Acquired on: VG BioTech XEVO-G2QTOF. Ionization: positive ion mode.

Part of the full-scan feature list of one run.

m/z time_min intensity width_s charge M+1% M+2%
209.148 4.74 1.7e2 2 - - -
154.991 4.74 1.4e2 1 - - -
171.997 4.74 1.8e2 1 - - -
149.930 4.74 1.2e2 3 - - -
199.987 4.75 1.4e2 2 - - -
211.168 4.76 1.5e2 2 - - -
156.969 4.76 1.4e2 2 - - -
143.104 4.76 1.1e2 3 - - -
154.989 4.76 2.3e2 2 - - -
592.294 4.76 2.2e2 1 - - -
427.155 4.76 2.5e2 1 2 32 -
209.152 4.76 2.8e2 2 - - -
158.002 4.76 2.4e2 2 - - -
151.078 4.76 2.2e2 5 - - -
835.305 4.76 1.9e2 2 - - -
496.165 4.76 1.4e2 2 - - -
113.963 4.76 1.2e2 5 - - -
169.977 4.77 3.6e2 8 - - -
459.308 4.77 2.2e2 2 - - -
609.290 4.77 2.1e2 3 - - -
851.299 4.77 1.4e2 1 - - -
237.155 4.77 1.2e2 2 - - -
427.164 4.77 2.7e2 2 - - -
723.353 4.77 2.0e2 3 - - -
435.259 4.77 1.7e2 4 - - -
239.178 4.77 1.4e2 3 - - -
681.313 4.77 1.4e2 4 - - -
193.158 4.77 1.3e2 3 - - -
197.121 4.78 1.6e2 4 - - -
199.987 4.78 1.5e2 3 - - -
411.145 4.78 1.2e2 4 - - -
422.199 4.78 1.2e2 3 - - -
186.956 4.78 2.8e2 6 - - -
459.315 4.78 1.9e2 4 - - -
237.147 4.78 1.2e2 5 - - -
779.272 4.78 1.1e2 3 - - -
570.250 4.78 2.6e2 3 - - -
187.097 4.78 2.4e2 5 - - -
721.345 4.78 2.0e2 6 - - -
188.958 4.78 1.5e2 3 - - -
